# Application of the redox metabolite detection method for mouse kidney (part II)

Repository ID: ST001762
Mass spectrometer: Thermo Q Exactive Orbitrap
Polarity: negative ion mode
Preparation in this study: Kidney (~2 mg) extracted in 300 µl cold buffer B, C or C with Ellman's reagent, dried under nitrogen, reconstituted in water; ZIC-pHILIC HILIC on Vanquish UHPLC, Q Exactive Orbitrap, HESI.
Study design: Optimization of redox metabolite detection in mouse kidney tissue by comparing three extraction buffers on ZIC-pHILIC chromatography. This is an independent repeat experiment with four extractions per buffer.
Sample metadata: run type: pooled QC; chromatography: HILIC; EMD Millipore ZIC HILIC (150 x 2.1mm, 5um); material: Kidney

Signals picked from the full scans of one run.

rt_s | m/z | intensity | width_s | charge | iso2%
8 | 100.986 | 9.7e5 | 7 | - | -
9 | 116.929 | 1.3e6 | 13 | - | -
12 | 135.971 | 7.3e5 | 15 | - | -
14 | 143.108 | 7.4e5 | 12 | - | -
14 | 135.945 | 5.3e5 | 13 | - | -
17 | 121.029 | 4.5e5 | 51 | - | -
18 | 94.981 | 7.1e6 | 12 | - | -
21 | 100.986 | 9.6e5 | 7 | - | -
26 | 135.945 | 4.9e5 | 25 | - | -
29 | 76.970 | 4.9e5 | 6 | - | -
30 | 100.986 | 9.6e5 | 9 | - | -
30 | 143.108 | 7.8e5 | 21 | - | -
33 | 94.981 | 7.3e6 | 9 | - | -
35 | 116.929 | 8.4e5 | 15 | - | -
38 | 135.971 | 6.9e5 | 12 | - | -
41 | 94.981 | 7.2e6 | 9 | - | -
42 | 135.971 | 6.7e5 | 9 | - | -
47 | 76.970 | 4.8e5 | 7 | - | -
48 | 116.929 | 6.0e5 | 15 | - | -
51 | 94.981 | 7.0e6 | 6 | - | -
51 | 100.986 | 9.3e5 | 6 | - | -
54 | 100.986 | 9.9e5 | 8 | - | -
60 | 76.970 | 5.1e5 | 11 | - | -
62 | 135.971 | 7.4e5 | 16 | - | -
63 | 91.022 | 4.9e5 | 39 | - | -
65 | 100.986 | 9.5e5 | 8 | - | -
66 | 94.981 | 7.5e6 | 17 | - | -
74 | 143.108 | 8.2e5 | 36 | - | -
74 | 76.970 | 5.1e5 | 9 | - | -
77 | 135.971 | 6.7e5 | 10 | - | -
78 | 94.981 | 7.4e6 | 9 | - | -
81 | 143.108 | 7.9e5 | 14 | - | -
84 | 76.970 | 5.6e5 | 9 | - | -
86 | 91.022 | 5.2e5 | 47 | - | -
86 | 166.054 | 4.9e5 | 19 | - | -
87 | 94.981 | 7.7e6 | 11 | - | -
105 | 810.533 | 2.2e6 | 7 | 1 | 17
105 | 747.521 | 2.1e6 | 9 | 1 | 12
105 | 885.554 | 1.5e6 | 9 | 1 | 27
105 | 865.508 | 1.3e6 | 9 | 1 | -
105 | 782.502 | 7.2e5 | 9 | 1 | 17
105 | 834.532 | 6.9e5 | 7 | 1 | -
105 | 404.761 | 6.4e5 | 6 | 2 | -
105 | 465.305 | 6.2e5 | 6 | 1 | 4
105 | 773.538 | 5.3e5 | 10 | 1 | 27
105 | 806.502 | 4.7e5 | 7 | 1 | -
105 | 817.506 | 4.3e5 | 9 | 1 | -
107 | 746.515 | 4.9e5 | 13 | - | -
108 | 766.544 | 9.5e5 | 19 | 1 | 12
108 | 764.528 | 8.3e5 | 15 | 1 | -
108 | 762.513 | 6.5e5 | 16 | 1 | -
109 | 339.200 | 6.0e5 | 13 | 1 | -
110 | 325.184 | 1.2e6 | 15 | 1 | -
110 | 738.511 | 8.6e5 | 18 | 1 | 18
110 | 534.489 | 4.4e5 | 9 | 1 | -
111 | 311.169 | 1.2e6 | 12 | - | -
111 | 283.264 | 9.4e6 | 12 | 1 | 2
111 | 327.233 | 6.4e6 | 10 | 1 | 4
111 | 265.148 | 3.0e6 | 9 | 1 | 5
111 | 298.943 | 1.8e6 | 6 | 1 | 5
111 | 305.248 | 8.8e5 | 9 | 1 | -
111 | 301.217 | 5.4e5 | 10 | - | -
112 | 303.233 | 5.6e6 | 11 | 1 | 3
112 | 281.248 | 1.1e7 | 12 | 1 | 2
112 | 866.560 | 5.1e6 | 19 | 1 | 26
112 | 852.582 | 3.7e6 | 19 | 1 | 20
112 | 842.561 | 2.0e6 | 22 | 1 | -
112 | 329.249 | 7.0e5 | 10 | 1 | -
112 | 870.591 | 5.5e5 | 25 | 1 | -
112 | 846.592 | 4.6e5 | 29 | 1 | 25
114 | 279.233 | 7.7e6 | 11 | 1 | -
114 | 255.233 | 2.9e7 | 11 | 1 | 1
114 | 94.981 | 8.1e6 | 22 | - | -
114 | 253.217 | 3.0e6 | 10 | 1 | 6
114 | 818.559 | 1.8e6 | 20 | 1 | -
114 | 820.574 | 1.1e6 | 29 | 1 | 17
114 | 277.217 | 6.5e5 | 10 | 1 | -
114 | 333.013 | 6.2e5 | 9 | 1 | 10
115 | 422.996 | 7.8e6 | 9 | 1 | 10
115 | 269.248 | 4.4e5 | 13 | - | -
115 | 374.245 | 4.0e6 | 11 | 1 | 3
115 | 408.981 | 3.4e6 | 9 | 1 | -
115 | 379.007 | 3.0e6 | 9 | 1 | 11
115 | 364.991 | 1.4e6 | 9 | 1 | 11
115 | 153.997 | 6.7e5 | 13 | - | -
115 | 350.975 | 6.0e5 | 11 | - | -
115 | 115.076 | 5.0e5 | 116 | - | -
117 | 227.202 | 1.7e6 | 12 | - | -
117 | 794.560 | 7.5e5 | 41 | 1 | -
117 | 95.980 | 5.1e5 | 96 | - | -
118 | 226.018 | 1.8e6 | 10 | - | -
118 | 76.970 | 6.6e5 | 40 | - | -
120 | 763.565 | 2.0e6 | 28 | 1 | 13
120 | 761.550 | 8.6e5 | 23 | 1 | -
121 | 599.321 | 1.0e6 | 15 | 1 | 8
121 | 524.278 | 9.1e5 | 15 | - | -
121 | 619.291 | 5.9e5 | 13 | 1 | -
124 | 500.278 | 4.5e5 | 13 | 1 | -
124 | 584.358 | 4.0e6 | 17 | 1 | 6
124 | 230.997 | 1.7e6 | 9 | 1 | 6
124 | 201.023 | 1.2e6 | 10 | - | -
124 | 480.310 | 8.0e5 | 15 | 1 | -
124 | 437.268 | 4.5e5 | 16 | 1 | 7
126 | 157.123 | 1.5e6 | 141 | 1 | -
126 | 321.044 | 7.1e5 | 8 | 1 | -
127 | 582.342 | 9.3e5 | 16 | - | -
127 | 171.139 | 3.5e6 | 12 | 1 | -
127 | 143.108 | 1.3e6 | 40 | - | -
127 | 452.278 | 7.5e5 | 15 | - | -
127 | 212.002 | 6.3e5 | 12 | - | -
129 | 556.327 | 9.5e6 | 15 | 1 | 6
129 | 580.326 | 1.4e6 | 15 | 1 | -
129 | 409.236 | 1.2e6 | 16 | 1 | 4
129 | 165.041 | 6.2e5 | 12 | - | -
130 | 542.346 | 4.5e5 | 14 | 1 | -
131 | 143.108 | 1.5e6 | 6 | 1 | -
137 | 94.981 | 8.1e6 | 6 | - | -
139 | 100.986 | 1.0e6 | 15 | - | -
142 | 120.999 | 1.2e6 | 4 | - | -
145 | 148.994 | 6.4e6 | 74 | - | -
145 | 172.098 | 3.2e6 | 6 | 1 | -
146 | 414.096 | 4.3e6 | 4 | 1 | 27
146 | 155.986 | 1.9e6 | 6 | 1 | 32
146 | 115.076 | 1.3e6 | 9 | 1 | -
146 | 254.698 | 9.4e5 | 6 | 3 | -
146 | 428.112 | 8.8e5 | 4 | 1 | 32
146 | 199.976 | 6.4e5 | 6 | - | -
146 | 309.101 | 5.8e5 | 4 | 1 | 2
146 | 125.988 | 5.0e5 | 6 | - | -
148 | 135.056 | 5.3e6 | 7 | 1 | -
148 | 204.067 | 9.8e5 | 6 | 1 | -
152 | 172.991 | 8.1e5 | 10 | 1 | -
154 | 120.999 | 1.6e6 | 7 | - | -
154 | 100.986 | 9.7e5 | 9 | - | -
157 | 381.981 | 5.2e5 | 15 | 1 | -
158 | 94.981 | 8.2e6 | 13 | - | -
160 | 143.108 | 9.6e5 | 6 | - | -
161 | 135.971 | 6.0e5 | 22 | - | -
165 | 120.999 | 1.8e6 | 13 | - | -
167 | 91.022 | 6.3e5 | 74 | - | -
168 | 94.981 | 8.5e6 | 13 | - | -
171 | 100.986 | 1.0e6 | 12 | - | -
171 | 188.986 | 5.2e5 | 13 | - | -
176 | 115.076 | 5.3e5 | 42 | - | -
177 | 178.992 | 9.4e6 | 74 | - | -
177 | 120.999 | 2.1e6 | 16 | - | -
177 | 222.982 | 1.9e6 | 68 | - | -
177 | 193.008 | 1.4e6 | 77 | 1 | -
177 | 178.051 | 1.2e6 | 16 | 1 | -
177 | 135.971 | 7.4e5 | 9 | - | -
180 | 157.014 | 2.0e6 | 13 | 1 | -
182 | 100.986 | 1.1e6 | 6 | - | -
182 | 95.980 | 5.2e5 | 43 | - | -
182 | 381.970 | 4.9e5 | 16 | 1 | 9
182 | 180.988 | 4.5e5 | 70 | - | -
183 | 94.981 | 8.8e6 | 13 | - | -
183 | 121.029 | 7.5e5 | 154 | 1 | -
183 | 76.970 | 6.8e5 | 62 | - | -
183 | 135.971 | 6.8e5 | 19 | - | -
185 | 143.108 | 8.5e5 | 16 | - | -
185 | 149.997 | 5.5e5 | 70 | - | -
186 | 121.041 | 7.2e5 | 6 | - | -
186 | 458.909 | 5.1e5 | 19 | - | -
186 | 172.958 | 4.5e5 | 70 | - | -
192 | 365.975 | 1.6e6 | 15 | 1 | 9
192 | 179.995 | 7.1e5 | 77 | - | -
194 | 187.025 | 6.8e5 | 13 | 1 | -
195 | 144.067 | 8.9e5 | 9 | - | -
196 | 410.960 | 6.8e5 | 15 | - | -
198 | 100.986 | 1.2e6 | 25 | - | -
198 | 166.054 | 6.0e5 | 126 | - | -
200 | 446.971 | 6.9e5 | 44 | - | -
204 | 94.981 | 8.6e6 | 19 | - | -
204 | 183.066 | 7.9e5 | 16 | 1 | -
206 | 426.937 | 3.0e7 | 13 | 1 | 11
206 | 184.961 | 7.5e6 | 19 | - | -
206 | 126.968 | 7.6e5 | 18 | - | -
206 | 292.964 | 4.4e5 | 13 | 1 | 12
207 | 186.957 | 6.3e5 | 16 | - | -
209 | 138.986 | 5.8e6 | 4 | - | -
209 | 154.963 | 2.1e6 | 18 | 1 | -
210 | 143.108 | 1.0e6 | 24 | - | -
210 | 822.912 | 5.1e5 | 6 | - | -
210 | 185.964 | 5.1e5 | 15 | - | -
213 | 228.951 | 2.1e6 | 17 | - | -
213 | 91.022 | 6.6e5 | 19 | - | -
214 | 76.970 | 7.5e5 | 27 | - | -
216 | 139.989 | 3.0e6 | 7 | - | -
216 | 394.987 | 2.3e6 | 4 | - | -
216 | 483.897 | 4.3e5 | 4 | - | -
219 | 257.970 | 2.2e6 | 10 | - | -
220 | 259.970 | 7.3e5 | 6 | - | -
220 | 395.995 | 4.4e5 | 6 | - | -
222 | 185.009 | 3.6e6 | 18 | - | -
222 | 394.930 | 1.7e6 | 15 | - | -
222 | 228.008 | 7.3e5 | 19 | - | -
222 | 311.168 | 5.7e5 | 4 | - | -
222 | 256.236 | 4.3e5 | 7 | - | -
222 | 233.986 | 4.3e5 | 3 | - | -
223 | 214.987 | 7.4e5 | 6 | - | -
